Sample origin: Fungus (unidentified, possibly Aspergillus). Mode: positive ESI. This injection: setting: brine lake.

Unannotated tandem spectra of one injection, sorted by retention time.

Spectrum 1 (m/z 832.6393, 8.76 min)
mzs = [257.2482, 258.2514, 265.1653, 267.1797, 301.2744, 302.2775, 309.1922, 345.3008, 353.2184, 397.2451, 430.9138, 433.3521, 455.2857, 477.3797, 521.4060, 565.4313, 583.4409, 623.4747, 624.4780, 815.6111, 816.6146, 832.6390]
intensities = [26, 5, 8, 2, 48, 9, 10, 7, 5, 4, 4, 3, 6, 4, 3, 8, 7, 19, 7, 7, 3, 100]

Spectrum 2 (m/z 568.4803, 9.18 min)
mzs = [257.2472, 301.2743, 302.2777, 359.3173, 360.3192, 371.1614, 430.9148, 551.4545, 564.6102, 566.6245]
intensities = [7, 100, 24, 17, 6, 7, 13, 4, 8, 44]

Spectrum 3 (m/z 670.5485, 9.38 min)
mzs = [257.2480, 258.2524, 283.2643, 301.2737, 331.2103, 345.3001, 387.2360, 389.2521, 403.3421, 404.3447, 438.2874, 447.2930, 467.3080, 496.3316, 503.3198, 505.3359, 506.3366, 563.3772, 619.4041, 621.4194, 622.4219, 670.5497]
intensities = [100, 22, 15, 62, 15, 24, 17, 29, 55, 23, 23, 50, 15, 16, 15, 52, 16, 57, 16, 72, 16, 31]

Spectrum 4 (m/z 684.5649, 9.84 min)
mzs = [274.8805, 279.1805, 285.2794, 286.2824, 301.2740, 329.3058, 330.3080, 389.2507, 417.3574, 447.2945, 475.4004, 476.4036, 505.3361, 563.3772, 621.4211, 667.5368, 679.4646, 681.6227, 684.5651]
intensities = [4, 14, 60, 12, 8, 100, 29, 4, 4, 5, 16, 4, 7, 7, 9, 9, 7, 5, 14]

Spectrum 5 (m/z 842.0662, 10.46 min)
mzs = [251.1029, 253.1308, 282.1520, 294.9393, 311.1734, 311.6732, 340.1939, 340.6944, 362.9282, 367.1864, 369.2144, 398.2352, 425.2298, 430.9152, 456.2787, 581.3026, 639.3477, 755.4338, 813.4739, 838.5441, 838.8755, 839.2051]
intensities = [54, 46, 90, 84, 67, 35, 43, 31, 42, 53, 56, 41, 33, 100, 35, 32, 36, 33, 28, 33, 28, 26]

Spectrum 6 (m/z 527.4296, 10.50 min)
mzs = [523.6019, 524.6050, 527.4299]
intensities = [39, 9, 100]

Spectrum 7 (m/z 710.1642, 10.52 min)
mzs = [331.2102, 387.2364, 389.2516, 438.2876, 445.2774, 447.2928, 448.2973, 496.3309, 503.3193, 505.3351, 506.3383, 561.3617, 563.3776, 564.3801, 619.4037, 621.4200, 622.4233, 677.4456, 678.4476, 679.4619, 680.4640, 708.4651]
intensities = [14, 18, 54, 13, 29, 67, 18, 20, 36, 89, 18, 43, 82, 29, 39, 100, 30, 37, 16, 75, 27, 14]

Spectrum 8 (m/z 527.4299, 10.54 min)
mzs = [523.6017, 524.6048, 527.4299]
intensities = [20, 4, 100]

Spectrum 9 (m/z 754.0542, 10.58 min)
mzs = [371.2405, 429.2821, 447.2920, 487.3235, 505.3349, 679.4565, 709.3809, 711.4814, 711.8167, 712.1518, 712.4879, 749.5204, 749.8253, 750.1601, 750.4941, 750.8287, 751.1603, 751.4435, 751.4882, 751.8290, 751.9449, 752.4844]
intensities = [32, 26, 27, 32, 32, 28, 59, 61, 66, 39, 25, 30, 32, 35, 75, 93, 79, 100, 90, 27, 63, 41]

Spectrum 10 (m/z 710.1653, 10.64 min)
mzs = [387.2367, 389.2516, 409.2683, 438.2892, 445.2784, 447.2935, 448.2970, 467.3102, 496.3311, 503.3204, 505.3358, 506.3394, 525.3523, 561.3617, 563.3780, 564.3825, 619.4040, 621.4201, 622.4229, 677.4460, 679.4623, 680.4660]
intensities = [14, 49, 15, 20, 24, 77, 15, 22, 15, 29, 83, 18, 15, 34, 94, 26, 30, 100, 33, 37, 93, 24]

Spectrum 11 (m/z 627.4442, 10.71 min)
mzs = [247.8293, 273.1873, 302.2077, 313.1991, 331.2091, 351.2250, 380.2455, 380.7482, 389.2515, 409.2676, 409.7692, 438.2882, 438.7902, 447.2932, 467.3106, 467.8112, 496.3304, 496.8318, 505.3358, 563.3773, 621.4202, 622.4231]
intensities = [31, 58, 29, 23, 26, 29, 57, 32, 63, 78, 44, 74, 33, 100, 64, 23, 46, 26, 65, 62, 67, 30]

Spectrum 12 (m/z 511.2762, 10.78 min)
mzs = [406.3120, 470.2491, 471.2521, 472.2479, 473.2509, 488.2595, 489.2629, 490.2578, 498.2547, 499.2567, 500.2547, 507.3301, 508.3332, 509.4550, 511.2756]
intensities = [8, 100, 31, 39, 8, 29, 9, 12, 15, 5, 5, 15, 8, 5, 9]

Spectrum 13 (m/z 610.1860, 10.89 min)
mzs = [266.9996, 267.9998, 281.0519, 285.0106, 299.0626, 355.0710, 356.0707, 357.0692, 400.9852, 415.0372, 416.0385, 606.4286]
intensities = [11, 7, 11, 5, 8, 100, 34, 15, 6, 9, 4, 5]

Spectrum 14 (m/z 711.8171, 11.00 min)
mzs = [380.2470, 389.2519, 409.2666, 438.2888, 447.2939, 467.3095, 467.8116, 496.3312, 496.8326, 503.3191, 505.3360, 554.3712, 554.8743, 561.3603, 563.3789, 564.3817, 621.4210, 622.4224, 679.4630, 680.4667, 708.4927, 711.8174]
intensities = [2, 2, 2, 2, 3, 4, 2, 3, 1, 1, 3, 1, 1, 1, 5, 1, 4, 2, 5, 2, 1, 100]

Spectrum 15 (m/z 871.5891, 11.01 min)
mzs = [251.1019, 253.1316, 282.1514, 291.2176, 309.1442, 311.1746, 311.6749, 340.1920, 340.6968, 367.1872, 369.2139, 369.7150, 398.2332, 407.1780, 425.2281, 427.2557, 456.2758, 483.2748, 661.4503, 755.4386, 813.4725, 871.5850]
intensities = [31, 47, 100, 42, 30, 53, 32, 62, 35, 54, 82, 33, 65, 33, 59, 34, 52, 39, 33, 28, 60, 51]

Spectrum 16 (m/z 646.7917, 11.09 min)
mzs = [247.8301, 273.1870, 302.2080, 331.2095, 351.2264, 380.2471, 380.7485, 389.2519, 409.2675, 409.7707, 438.2893, 438.7907, 447.2933, 467.3098, 467.8122, 496.3302, 496.8326, 505.3363, 525.3516, 525.8533, 563.3782, 621.4195]
intensities = [29, 45, 28, 27, 28, 68, 31, 75, 87, 41, 89, 37, 100, 75, 36, 58, 29, 69, 28, 29, 62, 68]

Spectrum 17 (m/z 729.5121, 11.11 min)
mzs = [331.2099, 387.2363, 389.2520, 445.2772, 447.2940, 448.2970, 467.3094, 496.3305, 503.3200, 505.3357, 506.3399, 561.3614, 563.3784, 564.3820, 619.4036, 621.4208, 622.4230, 677.4467, 679.4623, 680.4658, 726.4277, 726.9265]
intensities = [15, 16, 46, 22, 68, 20, 15, 15, 31, 68, 18, 31, 100, 20, 39, 89, 29, 29, 92, 27, 19, 18]

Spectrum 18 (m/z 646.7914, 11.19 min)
mzs = [247.8305, 273.1870, 302.2080, 351.2256, 371.2410, 380.2462, 380.7486, 389.2516, 409.2676, 409.7693, 438.2886, 438.7910, 447.2939, 467.3097, 467.8113, 496.3306, 505.3356, 525.3516, 554.3721, 563.3779, 621.4207, 622.4239]
intensities = [26, 50, 37, 40, 30, 82, 28, 79, 98, 38, 80, 47, 100, 76, 40, 62, 81, 39, 26, 73, 76, 30]

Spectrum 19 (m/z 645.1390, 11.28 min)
mzs = [244.1666, 273.1876, 291.2172, 302.2082, 351.2253, 371.2419, 380.2463, 389.2517, 409.2679, 409.7690, 438.2890, 438.7903, 447.2935, 448.2970, 467.3097, 467.8102, 496.3297, 505.3359, 525.3505, 563.3781, 564.3809, 621.4200]
intensities = [19, 47, 24, 36, 31, 23, 52, 59, 60, 22, 46, 24, 100, 20, 47, 24, 36, 79, 25, 67, 28, 69]

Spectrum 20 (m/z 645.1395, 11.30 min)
mzs = [331.2095, 351.2253, 371.2408, 380.2462, 389.2521, 409.2674, 409.7693, 438.2879, 438.7891, 447.2933, 448.2976, 467.3097, 467.8120, 496.3305, 503.3212, 505.3353, 506.3390, 525.3510, 563.3771, 564.3812, 621.4194, 622.4234]
intensities = [19, 28, 21, 32, 82, 48, 25, 56, 30, 100, 33, 33, 27, 32, 18, 82, 29, 20, 72, 22, 79, 22]

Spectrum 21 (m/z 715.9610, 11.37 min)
mzs = [257.0797, 261.1217, 265.1630, 272.1118, 275.0880, 294.1268, 294.9394, 331.1740, 345.1295, 382.1759, 433.1825, 543.2188, 556.2992, 565.2606, 567.2885, 567.7915, 578.5193, 637.3687, 637.8688, 707.4460, 707.9510, 708.4512]
intensities = [48, 52, 37, 39, 40, 39, 61, 36, 44, 42, 67, 47, 44, 36, 96, 42, 35, 100, 80, 53, 52, 44]

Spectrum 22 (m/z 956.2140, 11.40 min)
mzs = [244.1676, 262.1967, 270.7086, 273.1874, 291.2172, 302.2090, 302.7106, 349.2585, 389.2519, 447.2920, 505.3344, 563.3780, 616.4636, 621.4200, 622.4234, 674.5062, 679.4604, 737.5033, 738.5066, 795.5463, 853.5875, 911.6294]
intensities = [34, 62, 35, 60, 90, 55, 30, 41, 69, 52, 48, 45, 31, 73, 32, 35, 71, 100, 31, 57, 45, 39]
